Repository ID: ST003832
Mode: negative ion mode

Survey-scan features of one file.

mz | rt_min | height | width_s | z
334.011 | 11.63 | 2.6e5 | 14 | -
130.051 | 11.63 | 1.4e5 | 198 | -
129.056 | 11.63 | 1.2e5 | 191 | -
134.986 | 11.63 | 9.6e4 | 12 | -
439.023 | 11.63 | 8.6e4 | 36 | -
158.083 | 11.63 | 7.6e4 | 47 | -
445.005 | 11.63 | 7.4e4 | 30 | -
177.041 | 11.63 | 6.6e4 | 46 | -
689.009 | 11.63 | 6.4e4 | 29 | -
121.041 | 11.63 | 5.1e4 | 8 | -
74.001 | 11.63 | 4.9e4 | 11 | -
385.009 | 11.63 | 4.6e4 | 33 | -
235.046 | 11.63 | 4.3e4 | 12 | -
122.025 | 11.66 | 5.3e4 | 385 | -
124.041 | 11.66 | 4.6e4 | 9 | -
661.011 | 11.66 | 3.9e4 | 14 | -
135.073 | 11.68 | 3.7e5 | 11 | -
336.011 | 11.68 | 1.2e5 | 14 | 1
115.040 | 11.68 | 8.5e4 | 397 | -
116.072 | 11.68 | 4.7e4 | 18 | -
675.014 | 11.68 | 4.1e4 | 16 | -
295.031 | 11.68 | 4.0e4 | 8 | -
188.982 | 11.71 | 1.1e5 | 29 | -
81.046 | 11.71 | 8.1e4 | 134 | -
387.016 | 11.71 | 8.0e4 | 9 | -
534.996 | 11.71 | 7.4e4 | 27 | -
144.031 | 11.71 | 6.5e4 | 63 | -
381.010 | 11.71 | 4.9e4 | 15 | -
88.041 | 11.71 | 4.8e4 | 71 | -
241.218 | 11.71 | 4.5e4 | 20 | -
494.971 | 11.71 | 3.9e4 | 3 | -
275.041 | 11.71 | 3.8e4 | 12 | -
474.976 | 11.73 | 5.0e4 | 30 | -
667.027 | 11.73 | 2.3e5 | 23 | -
365.035 | 11.73 | 2.3e5 | 26 | 1
135.037 | 11.73 | 2.1e5 | 9 | -
293.050 | 11.73 | 2.1e5 | 23 | 1
744.088 | 11.73 | 1.6e5 | 12 | -
423.249 | 11.73 | 1.2e5 | 6 | -
365.022 | 11.73 | 1.2e5 | 5 | 1
239.004 | 11.73 | 1.2e5 | 16 | -
334.047 | 11.73 | 9.5e4 | 21 | -
330.048 | 11.73 | 7.3e4 | 9 | -
149.010 | 11.73 | 7.1e4 | 14 | -
185.082 | 11.73 | 7.0e4 | 173 | -
101.061 | 11.73 | 5.8e4 | 238 | -
154.015 | 11.73 | 5.7e4 | 170 | -
643.120 | 11.73 | 5.4e4 | 14 | -
364.053 | 11.73 | 5.4e4 | 15 | -
422.977 | 11.73 | 4.7e4 | 5 | -
301.035 | 11.73 | 4.6e4 | 17 | -
154.088 | 11.73 | 4.0e4 | 12 | -
372.040 | 11.73 | 3.9e4 | 6 | -
338.067 | 11.76 | 5.4e5 | 11 | 1
335.044 | 11.76 | 4.3e5 | 19 | 1
137.025 | 11.76 | 8.8e4 | 106 | -
568.073 | 11.76 | 8.1e4 | 9 | 1
233.155 | 11.76 | 6.2e4 | 5 | -
144.067 | 11.76 | 5.6e4 | 27 | -
424.056 | 11.76 | 4.9e4 | 6 | -
336.058 | 11.76 | 4.1e4 | 28 | -
97.030 | 11.76 | 4.0e4 | 20 | -
71.014 | 11.78 | 2.8e5 | 8 | -
96.009 | 11.78 | 6.0e4 | 227 | -
259.023 | 11.78 | 5.2e4 | 15 | -
309.024 | 11.78 | 4.2e4 | 6 | -
238.008 | 11.78 | 4.0e4 | 11 | -
232.041 | 11.78 | 3.9e4 | 5 | -
404.029 | 11.81 | 9.1e4 | 27 | 1
73.030 | 11.81 | 9.0e4 | 194 | -
149.046 | 11.81 | 7.1e4 | 74 | -
159.067 | 11.81 | 4.5e4 | 171 | -
82.030 | 11.81 | 4.4e4 | 89 | -
395.029 | 11.83 | 1.0e5 | 16 | -
87.009 | 11.83 | 4.4e5 | 20 | -
98.025 | 11.83 | 1.7e5 | 379 | -
113.036 | 11.83 | 1.6e5 | 199 | -
168.982 | 11.83 | 1.5e5 | 12 | -
483.044 | 11.83 | 1.1e5 | 12 | 1
318.047 | 11.83 | 8.6e4 | 15 | -
417.054 | 11.83 | 7.4e4 | 12 | -
291.088 | 11.83 | 6.2e4 | 16 | -
371.540 | 11.83 | 6.1e4 | 11 | -
104.036 | 11.83 | 4.7e4 | 15 | -
125.025 | 11.83 | 4.5e4 | 41 | -
309.047 | 11.83 | 4.0e4 | 18 | -
140.035 | 11.83 | 4.0e4 | 6 | -
482.048 | 11.83 | 3.9e4 | 8 | -
279.036 | 11.85 | 7.5e4 | 15 | -
95.980 | 11.86 | 1.5e5 | 410 | -
439.035 | 11.86 | 1.3e5 | 11 | 1
129.092 | 11.86 | 6.0e4 | 396 | -
424.042 | 11.89 | 4.8e5 | 9 | -
440.999 | 11.89 | 9.1e4 | 14 | -
126.020 | 11.89 | 8.9e4 | 23 | -
205.036 | 11.89 | 8.7e4 | 17 | -
819.173 | 11.89 | 6.3e4 | 12 | 1
87.045 | 11.89 | 5.6e4 | 54 | -
230.987 | 11.89 | 5.0e4 | 18 | -
123.057 | 11.89 | 4.8e4 | 111 | -
